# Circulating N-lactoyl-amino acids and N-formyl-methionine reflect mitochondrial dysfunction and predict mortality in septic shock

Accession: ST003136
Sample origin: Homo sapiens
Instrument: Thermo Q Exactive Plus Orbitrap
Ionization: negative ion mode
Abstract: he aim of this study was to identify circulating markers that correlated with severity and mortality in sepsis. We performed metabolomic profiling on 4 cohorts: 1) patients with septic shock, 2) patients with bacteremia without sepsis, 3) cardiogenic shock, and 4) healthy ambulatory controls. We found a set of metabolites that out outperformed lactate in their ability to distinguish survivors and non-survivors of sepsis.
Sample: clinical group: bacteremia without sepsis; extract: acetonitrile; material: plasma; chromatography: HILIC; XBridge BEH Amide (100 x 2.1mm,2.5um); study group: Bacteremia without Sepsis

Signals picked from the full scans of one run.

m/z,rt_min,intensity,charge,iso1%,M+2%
166.051,1.46,5.9e5,-,-,-
312.823,1.46,4.9e5,-,-,-
284.268,1.46,4.7e5,-,-,-
431.317,1.46,4.3e5,-,-,-
419.208,1.46,4.0e5,-,-,-
96.960,1.46,3.4e5,-,-,-
583.257,1.46,2.3e5,-,-,-
473.364,1.46,1.9e5,-,-,-
225.070,1.46,1.8e5,-,-,-
239.060,1.46,1.8e5,-,-,-
145.049,1.46,1.6e5,-,-,-
136.040,1.46,1.6e5,-,-,-
233.057,1.46,1.5e5,-,-,-
209.155,1.46,1.3e5,-,-,-
135.045,1.46,1.3e5,-,-,-
220.887,1.46,9.8e4,-,-,-
296.231,1.46,9.5e4,-,-,-
223.029,1.46,8.0e4,-,-,-
176.072,1.46,5.2e4,-,-,-
79.957,1.47,8.8e5,-,-,-
267.197,1.47,7.4e5,-,-,-
269.212,1.47,4.4e5,-,-,-
311.223,1.47,3.9e5,-,-,-
225.060,1.47,3.7e5,-,-,-
892.607,1.47,3.5e5,1,70,-
243.992,1.47,3.4e5,-,-,-
291.125,1.47,3.4e5,-,-,-
293.212,1.47,3.1e5,-,-,-
185.155,1.47,2.9e5,-,-,-
344.122,1.47,2.4e5,-,-,-
206.997,1.47,2.2e5,-,-,-
259.065,1.47,1.7e5,-,-,-
443.175,1.47,1.6e5,-,-,-
470.258,1.47,1.5e5,-,-,-
359.187,1.47,1.3e5,-,-,-
265.075,1.47,9.8e4,-,-,-
268.997,1.47,9.1e4,-,-,-
300.638,1.47,7.9e4,-,-,-
319.228,1.47,7.3e4,-,-,-
369.115,1.49,8.7e5,1,24,-
866.591,1.49,8.5e5,1,52,-
221.155,1.49,7.1e5,-,-,-
331.191,1.49,5.6e5,1,27,-
149.134,1.49,5.4e5,-,-,-
271.228,1.49,5.1e5,1,23,-
142.051,1.49,4.6e5,-,-,-
329.176,1.49,3.6e5,1,34,-
243.197,1.49,3.5e5,-,-,-
154.087,1.49,3.1e5,-,-,-
172.142,1.49,3.0e5,-,-,-
838.560,1.49,2.9e5,1,60,-
181.135,1.49,2.9e5,-,-,-
368.119,1.49,2.4e5,-,-,-
309.171,1.49,2.3e5,-,-,-
181.992,1.49,2.2e5,-,-,-
852.614,1.49,2.0e5,-,-,-
203.002,1.49,1.7e5,-,-,-
480.279,1.49,1.6e5,-,-,-
593.479,1.49,1.6e5,-,-,-
826.596,1.49,1.4e5,-,-,-
407.208,1.49,1.4e5,-,-,-
228.123,1.49,1.3e5,-,-,-
359.114,1.49,1.3e5,-,-,-
155.874,1.49,1.2e5,-,-,-
255.133,1.49,1.2e5,-,-,-
849.576,1.49,1.1e5,-,-,-
373.275,1.49,1.1e5,-,-,-
163.113,1.49,5.3e4,-,-,-
241.181,1.51,9.9e5,1,13,-
137.024,1.51,9.7e5,-,-,-
157.087,1.51,9.1e5,-,-,-
236.105,1.51,5.4e5,1,17,-
329.153,1.51,4.2e5,-,-,-
404.208,1.51,3.3e5,-,-,-
823.561,1.51,3.1e5,-,-,-
397.179,1.51,2.2e5,-,-,-
180.066,1.51,2.2e5,-,-,-
220.147,1.51,1.7e5,-,-,-
162.020,1.51,1.6e5,-,-,-
165.043,1.51,1.4e5,-,-,-
376.097,1.51,1.2e5,-,-,-
93.400,1.51,1.1e5,-,-,-
361.202,1.51,1.1e5,-,-,-
122.025,1.51,1.0e5,-,-,-
90.733,1.51,1.0e5,-,-,-
132.045,1.51,6.1e4,-,-,-
107.038,1.53,9.6e5,1,7,-
191.108,1.53,6.4e5,1,16,-
746.513,1.53,3.2e5,1,43,-
151.053,1.53,3.2e5,-,-,-
135.056,1.53,2.4e5,-,-,-
825.577,1.53,2.0e5,-,-,-
987.574,1.53,1.9e5,-,-,-
134.025,1.53,1.8e5,-,-,-
188.002,1.53,1.8e5,-,-,-
774.543,1.53,1.6e5,-,-,-
445.332,1.53,1.5e5,-,-,-
152.986,1.53,1.5e5,-,-,-
187.055,1.53,1.2e5,-,-,-
181.123,1.53,1.0e5,-,-,-
378.193,1.53,9.2e4,-,-,-
197.049,1.53,9.1e4,-,-,-
385.133,1.53,7.6e4,-,-,-
227.165,1.53,7.1e4,-,-,-
764.523,1.55,7.9e5,1,43,-
147.118,1.55,7.1e5,-,-,-
155.071,1.55,5.6e5,-,-,-
149.048,1.55,5.1e5,-,-,-
284.223,1.55,4.4e5,-,-,-
425.255,1.55,4.3e5,1,22,-
814.560,1.55,4.2e5,1,47,-
429.301,1.55,4.2e5,-,-,-
722.513,1.55,3.8e5,-,-,-
424.087,1.55,3.7e5,-,-,-
750.544,1.55,3.5e5,-,-,-
90.734,1.55,3.5e5,-,-,-
748.528,1.55,3.3e5,1,51,-
412.286,1.55,3.1e5,-,-,-
790.537,1.55,3.0e5,-,-,-
171.012,1.55,2.9e5,-,-,-
90.845,1.55,1.5e5,-,-,-
433.333,1.55,1.1e5,-,-,-
802.562,1.55,1.0e5,-,-,-
130.931,1.55,1.0e5,-,-,-
211.025,1.55,1.0e5,-,-,-
851.592,1.55,1.0e5,-,-,-
517.390,1.55,1.0e5,-,-,-
594.483,1.55,9.1e4,-,-,-
343.995,1.55,9.1e4,-,-,-
108.046,1.55,8.6e4,-,-,-
591.463,1.55,8.5e4,-,-,-
830.591,1.55,8.2e4,-,-,-
134.061,1.55,8.1e4,-,-,-
479.211,1.55,5.4e4,-,-,-
132.929,1.55,5.3e4,-,-,-
292.622,1.55,5.3e4,-,-,-
714.508,1.57,7.6e5,1,46,-
742.539,1.57,6.8e5,1,49,-
247.073,1.57,5.2e5,2,28,-
740.522,1.57,4.5e5,1,56,-
225.125,1.57,2.9e5,-,-,-
269.628,1.57,2.6e5,-,-,-
280.612,1.57,2.5e5,-,-,-
827.594,1.57,2.1e5,1,43,-
281.114,1.57,1.6e5,-,-,-
150.117,1.57,1.1e5,-,-,-
195.033,1.57,1.0e5,-,-,-
375.291,1.57,1.0e5,-,-,-
219.067,1.57,7.6e4,-,-,-
156.067,1.59,9.1e5,-,-,-
445.190,1.59,6.9e5,1,22,-
155.108,1.59,4.6e5,-,-,-
387.185,1.59,3.9e5,-,-,-
120.045,1.59,3.0e5,-,-,-
92.051,1.59,2.6e5,-,-,-
173.072,1.59,2.3e5,-,-,-
227.120,1.59,2.0e5,-,-,-
537.416,1.59,1.8e5,-,-,-
128.035,1.59,1.8e5,-,-,-
453.232,1.59,1.8e5,-,-,-
790.563,1.59,1.5e5,1,50,-
183.066,1.59,1.4e5,-,-,-
254.072,1.59,1.2e5,-,-,-
225.161,1.59,1.2e5,-,-,-
277.598,1.59,1.1e5,-,-,-
477.322,1.59,1.1e5,-,-,-
489.359,1.59,9.6e4,-,-,-
313.239,1.59,8.7e4,-,-,-
201.982,1.59,7.9e4,-,-,-
112.040,1.59,6.9e4,-,-,-
313.119,1.59,6.8e4,-,-,-
885.550,1.61,8.7e5,1,48,-
101.025,1.61,8.7e5,-,-,-
121.102,1.61,8.5e5,-,-,-
189.096,1.61,7.1e5,-,-,-
202.051,1.61,6.1e5,-,-,-
281.619,1.61,5.9e5,-,-,-
209.118,1.61,5.5e5,-,-,-
247.083,1.61,5.3e5,2,20,-
509.289,1.61,5.3e5,-,-,-
507.273,1.61,4.7e5,-,-,-
221.082,1.61,4.6e5,-,-,-
183.103,1.61,4.4e5,-,-,-
278.606,1.61,4.2e5,2,37,-
82.954,1.61,4.1e5,-,-,-
759.566,1.61,3.7e5,1,48,-
201.150,1.61,3.6e5,-,-,-
861.549,1.61,3.3e5,1,46,-
233.067,1.61,3.0e5,-,-,-
562.251,1.61,3.0e5,1,25,-
431.211,1.61,2.7e5,-,-,-
181.087,1.61,2.4e5,-,-,-
327.218,1.61,2.2e5,-,-,-
234.077,1.61,2.1e5,-,-,-
305.151,1.61,1.9e5,-,-,-
199.134,1.61,1.9e5,-,-,-
255.080,1.61,1.9e5,-,-,-
199.098,1.61,1.9e5,-,-,-
496.274,1.61,1.8e5,-,-,-
539.269,1.61,1.7e5,-,-,-
